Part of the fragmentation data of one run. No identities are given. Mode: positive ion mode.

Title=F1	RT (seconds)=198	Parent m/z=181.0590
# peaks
  [65.0431,8]
  [77.0448,5]
  [79.0594,7]
  [81.0391,11]
  [82.0451,31]
  [85.0337,16]
  [94.0619,10]
  [95.0173,32]
  [95.0545,13]
  [97.0703,9]
  [105.0503,9]
  [108.0263,81]
  [109.0310,18]
  [110.0426,36]
  [119.0195,5]
  [122.0926,20]
  [123.0139,100]
  [124.0177,6]
  [125.0669,9]
  [137.0308,22]
  [138.0381,37]
  [139.0418,7]
  [148.1206,16]
  [151.1321,5]
  [153.0625,15]
  [171.0745,14]
  [179.1641,29]
  [181.0607,27]
//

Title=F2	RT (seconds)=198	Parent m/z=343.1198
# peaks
  [97.0334,3]
  [105.0390,20]
  [123.0499,2]
  [140.0535,9]
  [153.0628,6]
  [155.0782,5]
  [163.0844,18]
  [164.0864,3]
  [171.0743,5]
  [181.0590,100]
  [182.0626,10]
  [199.0693,3]
//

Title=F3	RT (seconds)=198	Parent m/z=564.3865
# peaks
  [87.0491,4]
  [89.0647,52]
  [90.0682,3]
  [131.0773,3]
  [133.0930,100]
  [134.0968,8]
  [175.1057,4]
  [177.1213,44]
  [178.1241,4]
  [221.1511,8]
  [249.1251,2]
  [265.1783,4]
  [309.2054,3]
  [323.1609,3]
  [337.1196,5]
  [365.1550,2]
  [503.3324,2]
  [547.3590,20]
  [548.3622,6]
  [564.3861,4]
//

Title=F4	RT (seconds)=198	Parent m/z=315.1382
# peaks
  [95.0533,2]
  [105.0388,36]
  [106.0426,3]
  [135.0988,2]
  [149.0674,100]
  [150.0701,8]
  [151.0479,12]
  [167.0792,2]
  [249.1714,3]
//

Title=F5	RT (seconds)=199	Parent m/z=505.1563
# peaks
  [89.0662,8]
  [151.0459,6]
  [181.0598,38]
  [182.0623,6]
  [189.0988,7]
  [221.0938,6]
  [221.1276,6]
  [233.0901,8]
  [245.0890,7]
  [249.1270,11]
  [250.1269,7]
  [251.1401,6]
  [261.0564,7]
  [261.1214,16]
  [265.1563,18]
  [267.1703,24]
  [277.1128,6]
  [279.1350,7]
  [281.1490,7]
  [285.0807,6]
  [291.0499,11]
  [293.1511,21]
  [307.1398,7]
  [319.1254,8]
  [337.1189,13]
  [365.1000,6]
  [503.2305,6]
  [505.1590,100]
//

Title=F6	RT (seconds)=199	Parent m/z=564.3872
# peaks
  [87.0505,5]
  [89.0650,65]
  [90.0688,3]
  [131.0774,3]
  [133.0929,100]
  [134.0962,7]
  [167.0787,3]
  [175.1063,4]
  [177.1212,41]
  [178.1239,4]
  [181.0580,2]
  [221.1505,7]
  [245.0806,3]
  [249.1253,21]
  [250.1274,3]
  [263.0940,3]
  [301.1103,5]
  [307.1284,3]
  [307.1660,7]
  [319.1227,13]
  [321.1428,2]
  [323.1632,6]
  [337.1219,13]
  [365.1567,6]
  [547.3599,17]
  [548.3625,5]
  [564.3860,3]
//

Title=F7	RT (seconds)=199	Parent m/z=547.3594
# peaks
  [87.0494,5]
  [89.0648,38]
  [123.0519,3]
  [133.0923,35]
  [134.0962,5]
  [151.0489,5]
  [167.0798,3]
  [177.1214,8]
  [181.0590,8]
  [202.1165,3]
  [233.0898,16]
  [245.0829,5]
  [249.1213,7]
  [259.0991,3]
  [261.0649,3]
  [263.0974,3]
  [265.1551,5]
  [267.1679,9]
  [283.1668,6]
  [285.1461,22]
  [286.1459,3]
  [301.1098,7]
  [307.1319,4]
  [307.1672,9]
  [308.1761,3]
  [319.1220,13]
  [337.1216,100]
  [338.1235,18]
//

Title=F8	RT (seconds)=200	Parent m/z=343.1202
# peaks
  [69.0382,2]
  [93.0752,2]
  [95.0557,3]
  [105.0389,65]
  [105.0759,2]
  [106.0417,5]
  [119.0933,2]
  [123.0492,3]
  [137.0695,4]
  [137.1035,2]
  [140.0538,9]
  [153.0617,7]
  [155.0791,4]
  [163.0839,63]
  [164.0864,7]
  [171.0729,7]
  [181.0590,100]
  [182.0629,6]
  [199.0696,3]
  [225.1193,2]
  [267.1706,2]
  [299.1087,3]
  [341.2131,5]
//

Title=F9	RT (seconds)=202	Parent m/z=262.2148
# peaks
  [85.0693,12]
  [95.0903,15]
  [97.0684,10]
  [99.0489,13]
  [99.0860,10]
  [105.0392,21]
  [105.0762,11]
  [107.0920,20]
  [109.1073,65]
  [111.0848,13]
  [119.0907,10]
  [123.0871,64]
  [123.1208,10]
  [125.1014,10]
  [127.0805,9]
  [127.1198,20]
  [133.1088,34]
  [135.0874,20]
  [137.1035,12]
  [149.1414,19]
  [151.1201,100]
  [167.1537,11]
  [168.1467,10]
  [173.1412,16]
  [191.1537,17]
  [197.0227,19]
  [209.1654,59]
  [215.0328,16]
//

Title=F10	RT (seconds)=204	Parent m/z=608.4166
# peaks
  [87.0491,4]
  [89.0651,60]
  [90.0682,4]
  [131.0783,6]
  [133.0934,100]
  [134.0968,8]
  [175.1051,5]
  [177.1221,39]
  [178.1246,3]
  [181.0592,3]
  [221.1512,8]
  [265.1792,3]
  [267.1708,90]
  [268.1741,12]
  [301.1477,2]
  [309.2051,2]
  [363.1602,3]
  [365.1554,13]
  [365.2014,2]
  [367.1930,4]
  [367.2220,2]
  [591.3888,21]
  [592.3972,4]
  [608.4193,7]
//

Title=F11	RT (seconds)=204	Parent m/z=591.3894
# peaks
  [87.0491,6]
  [89.0649,79]
  [90.0689,5]
  [131.0771,7]
  [133.0934,100]
  [134.0953,5]
  [137.0682,6]
  [167.0788,5]
  [177.1214,33]
  [181.0602,11]
  [221.1493,8]
  [247.0979,6]
  [267.1705,34]
  [268.1737,5]
  [275.1032,24]
  [276.1067,4]
  [293.1574,4]
  [301.1521,5]
  [303.1277,4]
  [321.1854,5]
  [337.1212,9]
  [346.1278,7]
  [349.1432,5]
  [349.1827,13]
  [351.1955,15]
  [365.1532,4]
  [589.2126,5]
  [589.3273,4]
//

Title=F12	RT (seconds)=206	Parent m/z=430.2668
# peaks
  [81.0759,2]
  [84.0868,3]
  [99.0497,4]
  [102.0976,7]
  [115.0458,12]
  [123.1235,16]
  [159.0743,31]
  [160.0788,3]
  [176.1015,5]
  [216.1349,100]
  [217.1374,11]
  [242.1517,6]
  [430.2674,8]
//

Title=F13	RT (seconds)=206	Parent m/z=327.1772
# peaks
  [103.0593,8]
  [105.0751,8]
  [122.0437,11]
  [131.0561,21]
  [133.0718,22]
  [135.0867,14]
  [137.0669,100]
  [138.0708,8]
  [145.0722,11]
  [145.1094,7]
  [149.0688,7]
  [149.1049,7]
  [151.0844,17]
  [163.0845,31]
  [179.1656,8]
  [181.0599,9]
  [203.0692,8]
  [207.1590,23]
  [211.0744,7]
  [225.1703,12]
  [229.0906,13]
  [247.0974,18]
  [283.1364,12]
  [301.1490,14]
  [307.2148,34]
  [308.2212,7]
  [325.1816,11]
  [325.2261,71]
//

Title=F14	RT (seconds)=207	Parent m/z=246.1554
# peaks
  [67.0592,7]
  [79.0589,25]
  [81.0747,31]
  [83.0554,13]
  [83.0903,63]
  [91.0598,14]
  [92.0627,5]
  [93.0737,11]
  [95.0909,12]
  [97.1064,100]
  [105.0758,9]
  [107.0917,51]
  [109.0707,8]
  [111.0868,8]
  [117.0757,7]
  [125.1030,90]
  [129.0761,7]
  [131.0099,6]
  [131.0947,7]
  [135.0884,19]
  [141.0996,9]
  [162.1404,5]
  [167.1150,6]
  [171.1102,22]
  [189.0530,5]
  [189.1213,22]
  [215.0348,5]
  [227.1392,8]
//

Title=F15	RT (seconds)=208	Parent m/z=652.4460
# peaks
  [87.0492,5]
  [89.0651,48]
  [90.0679,2]
  [131.0779,6]
  [133.0933,100]
  [134.0970,8]
  [167.0806,3]
  [175.1067,6]
  [177.1220,45]
  [178.1260,4]
  [221.1511,10]
  [265.1790,5]
  [307.1683,3]
  [309.2076,3]
  [337.1235,56]
  [338.1276,12]
  [353.2369,3]
  [477.1437,3]
  [494.1478,2]
  [635.4186,20]
  [636.4222,7]
  [652.4470,14]
//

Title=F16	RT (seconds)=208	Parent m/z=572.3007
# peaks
  [151.0841,2]
  [161.0685,4]
  [163.0846,15]
  [164.0876,2]
  [167.0798,100]
  [168.0837,11]
  [177.0998,3]
  [179.0805,2]
  [181.0960,8]
  [187.0851,2]
  [193.0968,21]
  [194.0995,3]
  [201.1011,3]
  [219.1140,4]
  [233.1305,7]
  [237.1245,4]
  [251.1398,3]
  [307.1677,4]
  [323.1461,3]
  [337.1236,8]
  [355.1729,13]
  [356.1764,3]
  [365.1583,3]
  [387.2000,11]
  [388.2039,3]
  [405.2128,13]
  [406.2160,4]
  [479.1838,4]
//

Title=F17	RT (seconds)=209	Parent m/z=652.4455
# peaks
  [89.0649,11]
  [133.0933,18]
  [177.1218,9]
  [307.1674,12]
  [308.1728,2]
  [337.1226,100]
  [337.1794,3]
  [338.1269,20]
  [339.1281,3]
  [351.1967,3]
  [353.2129,2]
  [367.2286,4]
  [635.4162,4]
  [652.4431,2]
//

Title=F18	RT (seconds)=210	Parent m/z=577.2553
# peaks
  [149.0680,2]
  [151.0469,10]
  [167.0795,8]
  [181.0626,3]
  [197.0918,3]
  [233.0915,4]
  [261.1223,10]
  [262.1276,2]
  [263.1376,5]
  [265.1556,25]
  [266.1552,2]
  [267.1708,20]
  [291.1357,4]
  [293.1484,3]
  [305.1536,3]
  [307.1314,3]
  [307.1683,17]
  [319.1224,3]
  [337.1230,73]
  [337.1767,2]
  [338.1259,12]
  [365.1562,35]
  [366.1589,6]
  [367.1580,3]
  [401.1820,4]
  [445.2033,3]
  [575.2378,7]
  [577.2568,100]
//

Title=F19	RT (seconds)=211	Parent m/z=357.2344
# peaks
  [81.0762,16]
  [84.0845,8]
  [99.0496,22]
  [102.0965,17]
  [105.0398,63]
  [115.0449,23]
  [123.1237,49]
  [124.1255,8]
  [135.0884,8]
  [143.1024,53]
  [145.0590,43]
  [156.1104,15]
  [159.0738,59]
  [163.0847,84]
  [176.0999,8]
  [177.1482,9]
  [202.1181,100]
  [203.1194,8]
  [216.1344,80]
  [217.1377,14]
  [228.1347,11]
  [245.0830,16]
  [250.1693,14]
  [263.0920,13]
  [291.2207,15]
  [324.2345,10]
  [337.2330,18]
  [355.2424,11]
//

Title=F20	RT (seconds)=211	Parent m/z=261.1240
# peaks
  [93.0766,3]
  [95.0910,3]
  [97.0697,4]
  [99.0503,6]
  [107.0925,3]
  [117.0758,3]
  [119.0905,4]
  [121.0703,4]
  [123.0872,7]
  [125.1041,4]
  [133.0724,4]
  [135.0884,5]
  [137.1043,17]
  [147.0874,3]
  [147.1253,3]
  [149.1034,12]
  [150.1106,3]
  [151.1216,4]
  [165.1340,5]
  [173.0680,5]
  [187.0145,3]
  [189.1374,13]
  [190.0753,4]
  [207.1492,100]
  [208.1534,15]
  [225.1584,5]
  [245.0832,4]
  [261.1222,3]
//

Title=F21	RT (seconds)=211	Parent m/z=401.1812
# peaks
  [167.0794,4]
  [211.1059,100]
  [212.1093,10]
  [213.1120,2]
  [217.0960,3]
  [229.1035,9]
  [231.0975,3]
  [247.1168,8]
  [249.1066,5]
  [263.0938,2]
  [315.1037,3]
  [337.1801,4]
  [355.1880,5]
  [357.2041,3]
  [365.1775,2]
  [373.2046,2]
  [383.1850,11]
  [399.2108,4]
//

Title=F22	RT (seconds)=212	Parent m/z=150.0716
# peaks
  [77.0440,20]
  [91.0600,3]
  [95.0544,28]
  [103.0602,3]
  [105.0130,3]
  [105.0409,100]
  [106.0441,10]
  [150.0695,5]
//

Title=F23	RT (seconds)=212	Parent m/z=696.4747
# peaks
  [87.0489,6]
  [89.0651,53]
  [90.0691,5]
  [107.0771,3]
  [131.0781,8]
  [133.0936,100]
  [134.0959,8]
  [175.1074,5]
  [177.1221,42]
  [178.1246,5]
  [221.1497,12]
  [265.1792,4]
  [351.1987,2]
  [353.2352,2]
  [381.2093,2]
  [415.1866,4]
  [509.2352,3]
  [511.2489,12]
  [679.4490,18]
  [680.4485,7]
  [696.4727,16]
//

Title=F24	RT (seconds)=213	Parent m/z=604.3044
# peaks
  [227.0708,7]
  [245.0833,30]
  [246.0868,3]
  [263.0943,73]
  [264.0987,7]
  [281.1065,5]
  [415.1865,100]
  [416.1899,21]
  [417.1915,4]
  [433.1987,5]
//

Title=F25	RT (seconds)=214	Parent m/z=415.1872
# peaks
  [133.1105,3]
  [145.0749,3]
  [151.0885,3]
  [163.0843,3]
  [167.0811,8]
  [171.0429,4]
  [173.0687,5]
  [189.0542,4]
  [195.1106,3]
  [205.0976,5]
  [207.0711,3]
  [209.0597,6]
  [209.1229,4]
  [211.1126,3]
  [213.1234,3]
  [217.0954,6]
  [227.0715,23]
  [233.0870,3]
  [245.0830,77]
  [246.0888,6]
  [261.0569,4]
  [263.0396,3]
  [263.0961,100]
  [264.0957,8]
  [281.1073,6]
  [412.2870,3]
  [413.2116,3]
  [413.2783,4]
//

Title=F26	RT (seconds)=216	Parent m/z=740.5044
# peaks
  [87.0493,7]
  [89.0647,47]
  [90.0684,3]
  [131.0786,8]
  [133.0938,100]
  [134.0972,7]
  [175.1058,5]
  [177.1225,43]
  [178.1270,5]
  [181.0617,3]
  [219.1349,3]
  [221.1508,10]
  [265.1799,5]
  [309.2086,3]
  [353.2352,4]
  [381.2139,2]
  [397.2668,3]
  [423.2254,3]
  [429.1732,2]
  [679.4478,2]
  [723.4764,22]
  [724.4768,7]
  [740.5046,22]
//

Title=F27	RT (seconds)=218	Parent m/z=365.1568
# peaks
  [95.0559,4]
  [95.0906,4]
  [105.0381,7]
  [109.0723,5]
  [121.1065,4]
  [125.0666,4]
  [137.0672,5]
  [149.0676,6]
  [149.1021,4]
  [151.0488,4]
  [151.0813,4]
  [167.0812,5]
  [205.0718,7]
  [215.0331,5]
  [233.1062,14]
  [243.1155,4]
  [247.1188,9]
  [248.1342,4]
  [249.1232,4]
  [317.2002,4]
  [345.2011,44]
  [346.1976,12]
  [347.2147,6]
  [349.2218,5]
  [362.2543,5]
  [363.2098,100]
  [363.2564,6]
  [365.1589,52]
//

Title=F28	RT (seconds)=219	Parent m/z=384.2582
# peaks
  [73.0334,16]
  [80.0598,14]
  [87.0477,11]
  [89.0658,100]
  [95.0894,7]
  [99.0515,9]
  [101.0672,6]
  [102.0737,15]
  [105.0390,15]
  [111.0839,7]
  [119.0930,7]
  [123.0884,6]
  [124.0857,7]
  [131.0914,6]
  [133.0935,69]
  [139.0840,12]
  [147.0896,8]
  [149.0688,14]
  [150.0720,6]
  [151.1219,6]
  [165.0774,6]
  [177.1218,25]
  [178.0864,6]
  [205.1422,7]
  [263.0954,8]
  [285.0793,8]
  [365.2167,18]
  [382.2354,14]
//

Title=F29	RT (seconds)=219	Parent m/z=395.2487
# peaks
  [73.0331,13]
  [80.0613,15]
  [87.0489,14]
  [89.0649,100]
  [102.0742,14]
  [109.0715,4]
  [111.0787,4]
  [121.0726,5]
  [124.0900,11]
  [125.0694,6]
  [133.0939,86]
  [134.0967,5]
  [137.0684,4]
  [137.1053,5]
  [144.0866,5]
  [151.0471,5]
  [151.0863,4]
  [151.1179,4]
  [155.1087,6]
  [160.1189,4]
  [177.1229,39]
  [191.0902,5]
  [221.1479,5]
  [259.1029,5]
  [263.0968,5]
  [331.1874,5]
  [375.1931,4]
  [393.2101,17]
//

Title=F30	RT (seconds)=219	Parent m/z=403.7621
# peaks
  [87.0486,10]
  [89.0652,100]
  [102.0748,13]
  [105.0404,11]
  [133.0938,98]
  [144.0867,18]
  [161.0739,8]
  [163.0354,8]
  [174.0839,11]
  [177.1235,32]
  [181.0526,8]
  [189.0537,12]
  [196.0972,17]
  [205.1017,9]
  [207.0680,31]
  [218.1111,20]
  [221.1541,12]
  [225.1610,13]
  [233.0841,18]
  [240.1258,22]
  [251.0959,27]
  [262.1425,13]
  [277.1112,35]
  [321.1404,14]
  [359.2076,9]
  [365.1672,12]
  [381.2181,37]
  [381.7206,13]
//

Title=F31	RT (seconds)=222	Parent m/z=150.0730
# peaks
  [77.0444,23]
  [95.0557,30]
  [96.0593,2]
  [105.0419,100]
  [106.0456,8]
//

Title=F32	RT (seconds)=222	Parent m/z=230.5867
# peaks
  [77.0443,6]
  [95.0558,8]
  [105.0410,100]
  [106.0445,10]
  [117.0085,2]
  [119.0094,3]
  [149.0698,56]
  [150.0735,9]
  [161.0018,10]
  [163.0381,5]
  [179.0134,24]
  [180.0179,2]
  [181.0503,3]
  [197.0253,42]
  [198.0284,3]
  [215.0367,60]
  [216.0403,5]
//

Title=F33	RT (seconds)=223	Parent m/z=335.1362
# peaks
  [95.0559,4]
  [105.0407,91]
  [106.0442,7]
  [145.0270,8]
  [149.0698,20]
  [150.0732,3]
  [161.0018,10]
  [163.0384,22]
  [179.0133,21]
  [181.0503,17]
  [197.0249,39]
  [198.0284,3]
  [207.0676,15]
  [215.0366,60]
  [216.0403,5]
  [225.0790,10]
  [230.0851,100]
  [231.0873,4]
  [233.0480,4]
  [249.0595,7]
  [267.0713,37]
  [268.0749,4]
  [285.0828,54]
  [286.0865,6]
//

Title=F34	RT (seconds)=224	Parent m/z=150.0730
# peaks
  [77.0445,24]
  [95.0557,32]
  [96.0593,2]
  [105.0420,100]
  [106.0460,7]
//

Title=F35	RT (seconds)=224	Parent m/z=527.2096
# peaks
  [140.0560,3]
  [153.0648,9]
  [154.0720,3]
  [155.0803,4]
  [181.0614,100]
  [182.0649,11]
  [185.0930,23]
  [186.0968,2]
  [199.0732,5]
  [325.1129,6]
  [343.1248,2]
//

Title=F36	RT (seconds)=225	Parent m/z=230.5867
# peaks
  [77.0443,7]
  [95.0556,12]
  [100.9976,2]
  [105.0410,100]
  [106.0443,9]
  [119.0103,3]
  [149.0697,56]
  [150.0731,7]
  [161.0019,10]
  [163.0385,6]
  [179.0134,27]
  [180.0160,3]
  [181.0500,3]
  [197.0250,43]
  [198.0291,4]
  [215.0368,74]
  [216.0403,7]
//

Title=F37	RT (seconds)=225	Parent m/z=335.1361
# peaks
  [77.0440,2]
  [95.0558,4]
  [100.9976,2]
  [105.0405,100]
  [106.0438,7]
  [119.0090,2]
  [145.0265,9]
  [149.0690,29]
  [150.0727,9]
  [161.0014,10]
  [163.0383,23]
  [179.0132,22]
  [181.0500,16]
  [197.0246,39]
  [198.0297,3]
  [207.0665,14]
  [215.0360,69]
  [216.0373,5]
  [225.0794,9]
  [230.0851,92]
  [231.0899,4]
  [233.0488,3]
  [249.0599,6]
  [267.0708,36]
  [268.0742,3]
  [285.0828,58]
  [286.0843,6]
//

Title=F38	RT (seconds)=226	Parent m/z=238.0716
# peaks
  [77.0459,7]
  [95.0558,11]
  [105.0404,100]
  [105.0776,4]
  [106.0453,9]
  [133.1105,6]
  [148.9983,6]
  [149.0688,11]
  [150.9943,54]
  [151.9976,5]
  [163.0862,7]
  [169.0050,24]
  [171.0037,3]
  [194.9854,4]
  [195.0254,7]
  [197.0277,6]
  [204.9835,3]
  [211.0008,3]
  [212.9951,14]
  [215.0372,6]
  [231.0071,5]
//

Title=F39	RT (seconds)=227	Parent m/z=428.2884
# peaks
  [58.0464,8]
  [73.0347,18]
  [80.0609,19]
  [87.0496,19]
  [89.0659,100]
  [99.0514,7]
  [102.0736,14]
  [105.0403,43]
  [105.0768,8]
  [111.0802,8]
  [124.0888,19]
  [133.0945,65]
  [149.0688,21]
  [151.0472,11]
  [151.0831,7]
  [155.1101,9]
  [177.1211,19]
  [181.0592,14]
  [183.1128,7]
  [215.0380,12]
  [223.1090,7]
  [229.0607,8]
  [230.0834,12]
  [233.0924,45]
  [273.0900,18]
  [285.0786,9]
  [425.2812,15]
  [426.3022,7]
//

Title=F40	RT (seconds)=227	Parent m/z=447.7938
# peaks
  [89.0653,75]
  [102.0750,15]
  [105.0401,19]
  [133.0953,97]
  [144.0861,21]
  [146.1042,12]
  [149.0696,31]
  [155.1118,9]
  [163.0871,12]
  [177.1226,52]
  [181.0616,23]
  [196.0966,13]
  [218.1104,16]
  [221.1512,9]
  [230.0851,12]
  [233.0924,100]
  [234.0957,75]
  [235.0982,63]
  [236.1001,12]
  [240.1280,15]
  [251.0950,17]
  [262.1395,9]
  [277.1195,10]
  [283.0434,10]
  [285.0809,10]
  [321.1442,10]
  [425.2491,11]
  [425.7523,11]
//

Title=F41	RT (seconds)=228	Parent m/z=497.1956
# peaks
  [125.0676,5]
  [149.0686,4]
  [151.0487,100]
  [152.0517,14]
  [153.0644,9]
  [154.0699,4]
  [169.0602,11]
  [179.0138,3]
  [181.0570,3]
  [185.0924,30]
  [186.0941,3]
  [197.0250,6]
  [215.0350,12]
  [267.0707,11]
  [267.1356,3]
  [285.0815,22]
  [286.0854,5]
  [289.1198,5]
  [289.1597,7]
  [295.0978,9]
  [301.1143,17]
  [302.1178,11]
  [303.0503,10]
  [303.1254,4]
  [313.1152,3]
  [319.1261,5]
  [320.1271,5]
  [495.2798,4]
//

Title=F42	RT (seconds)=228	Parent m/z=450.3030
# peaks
  [73.0343,24]
  [80.0609,21]
  [87.0491,12]
  [89.0649,100]
  [90.0682,6]
  [102.0744,35]
  [105.0399,23]
  [111.0814,6]
  [124.0900,31]
  [133.0948,93]
  [134.0993,10]
  [149.0680,15]
  [151.0504,6]
  [155.1098,9]
  [159.1127,6]
  [163.0850,9]
  [177.1241,32]
  [181.0612,6]
  [197.0245,7]
  [215.0352,10]
  [233.0911,19]
  [247.1055,6]
  [283.0494,10]
  [285.0802,9]
  [301.1128,9]
  [433.2456,6]
  [447.2665,15]
  [447.7633,11]
//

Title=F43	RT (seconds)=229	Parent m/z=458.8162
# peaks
  [73.0342,5]
  [80.0606,8]
  [87.0501,6]
  [89.0657,66]
  [90.0694,4]
  [102.0748,19]
  [105.0404,4]
  [107.0793,3]
  [124.0890,16]
  [133.0943,100]
  [134.0958,4]
  [144.0878,5]
  [146.1030,9]
  [149.0685,11]
  [155.1103,9]
  [177.1231,37]
  [178.1278,3]
  [181.0594,5]
  [197.0247,4]
  [221.1512,9]
  [233.0925,40]
  [234.0922,3]
  [247.0741,6]
  [251.1750,12]
  [299.0770,5]
  [301.1130,4]
  [317.0873,6]
  [457.2640,5]
//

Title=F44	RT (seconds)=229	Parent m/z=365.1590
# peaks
  [95.0541,11]
  [99.0493,10]
  [105.0403,42]
  [123.0873,10]
  [125.0713,13]
  [135.0879,15]
  [137.1050,11]
  [149.0700,31]
  [149.1063,11]
  [153.1015,11]
  [163.0379,11]
  [165.1007,12]
  [167.0824,18]
  [197.0245,12]
  [205.0907,10]
  [215.0364,18]
  [221.1299,12]
  [243.1131,11]
  [251.1404,97]
  [252.1461,11]
  [259.0991,11]
  [285.0840,16]
  [293.1519,19]
  [309.1894,11]
  [318.2257,12]
  [349.2203,93]
  [363.1994,28]
  [365.1563,100]
//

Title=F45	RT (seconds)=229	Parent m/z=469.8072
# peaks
  [87.0483,6]
  [89.0658,67]
  [102.0740,14]
  [124.0896,10]
  [133.0945,100]
  [134.0997,7]
  [144.0860,14]
  [146.1043,6]
  [149.0682,8]
  [166.1012,8]
  [177.1234,47]
  [196.0996,6]
  [207.0692,6]
  [218.1133,8]
  [221.1521,12]
  [233.0915,18]
  [240.1277,12]
  [251.0939,12]
  [261.1261,22]
  [262.1408,12]
  [263.1408,7]
  [277.1136,9]
  [321.1420,5]
  [447.2612,13]
  [447.7650,7]
  [467.2612,10]
  [467.2932,20]
  [468.2922,6]
//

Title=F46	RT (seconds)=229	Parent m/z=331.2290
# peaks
  [105.0402,24]
  [149.0691,100]
  [150.0734,9]
  [197.0247,2]
  [215.0368,5]
  [285.0808,3]
  [329.2146,4]
  [331.2285,29]
//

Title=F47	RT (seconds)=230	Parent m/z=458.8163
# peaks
  [73.0334,8]
  [80.0592,12]
  [87.0494,13]
  [89.0659,100]
  [90.0698,5]
  [102.0744,11]
  [105.0405,6]
  [111.0853,5]
  [124.0864,14]
  [131.0783,7]
  [133.0933,80]
  [144.0851,10]
  [146.1032,9]
  [149.0695,11]
  [155.1086,6]
  [163.0837,8]
  [177.1234,36]
  [221.1508,6]
  [233.0924,44]
  [234.0894,5]
  [247.0718,8]
  [249.1308,6]
  [249.1591,5]
  [251.1400,12]
  [251.1774,12]
  [263.0966,12]
  [289.1190,5]
  [457.2636,7]
//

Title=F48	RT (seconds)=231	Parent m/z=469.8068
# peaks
  [87.0498,15]
  [89.0657,77]
  [105.0402,20]
  [107.0765,13]
  [111.0856,12]
  [124.0881,20]
  [131.0925,14]
  [133.0940,100]
  [144.0853,21]
  [149.0694,34]
  [163.0840,11]
  [177.1235,33]
  [181.0598,13]
  [215.0322,16]
  [221.1542,17]
  [233.0901,41]
  [251.0962,14]
  [261.1255,100]
  [262.1284,13]
  [263.1003,15]
  [263.1456,13]
  [275.0944,16]
  [277.1122,17]
  [283.0398,17]
  [321.1362,12]
  [449.2785,11]
  [467.2889,84]
  [468.2976,21]
//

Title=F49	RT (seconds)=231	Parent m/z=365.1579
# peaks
  [99.0498,9]
  [105.0399,31]
  [123.0488,10]
  [123.0880,10]
  [149.0689,9]
  [149.1062,10]
  [155.1163,8]
  [161.0027,11]
  [163.0870,10]
  [165.0650,9]
  [165.1022,9]
  [179.0122,27]
  [197.0240,82]
  [209.0881,9]
  [215.0354,100]
  [233.0939,11]
  [233.1267,13]
  [249.1648,12]
  [251.1400,60]
  [263.1410,9]
  [267.0710,22]
  [285.0793,34]
  [293.1542,11]
  [349.2216,45]
  [350.2205,14]
  [363.1991,18]
  [363.2429,11]
  [365.1597,64]
//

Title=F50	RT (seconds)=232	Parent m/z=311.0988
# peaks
  [92.0553,20]
  [108.0509,36]
  [109.0543,2]
  [110.0664,3]
  [125.0655,3]
  [127.0583,3]
  [141.0612,4]
  [149.0687,2]
  [154.0703,10]
  [155.0776,8]
  [156.0207,41]
  [156.0861,100]
  [157.0240,3]
  [157.0891,6]
  [173.0685,8]
  [218.0355,8]
  [230.0931,4]
  [245.1173,12]
  [311.0988,17]
//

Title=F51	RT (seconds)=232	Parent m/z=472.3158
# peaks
  [73.0334,21]
  [80.0599,21]
  [87.0497,15]
  [89.0657,93]
  [102.0736,35]
  [105.0399,5]
  [111.0798,8]
  [113.0656,5]
  [124.0887,27]
  [133.0940,100]
  [134.0967,5]
  [142.0977,5]
  [146.1035,6]
  [149.0687,19]
  [155.1100,5]
  [177.1229,21]
  [178.1264,6]
  [215.0335,7]
  [233.0932,15]
  [261.1249,11]
  [263.1053,5]
  [265.1165,5]
  [265.1557,6]
  [283.0454,8]
  [285.0793,6]
  [469.2686,5]
  [469.3068,9]
  [469.7795,4]
//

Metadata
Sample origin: Homo sapiens
Mass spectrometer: maXis
Study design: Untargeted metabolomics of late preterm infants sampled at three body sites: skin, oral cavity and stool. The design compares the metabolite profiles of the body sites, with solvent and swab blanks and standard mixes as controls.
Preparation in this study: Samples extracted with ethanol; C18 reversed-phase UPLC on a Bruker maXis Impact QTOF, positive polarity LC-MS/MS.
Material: oral cavity swab
Clinical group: healthy late preterm infant
Method: C18 RP-UPLC maXis Impact positive mode
Keywords: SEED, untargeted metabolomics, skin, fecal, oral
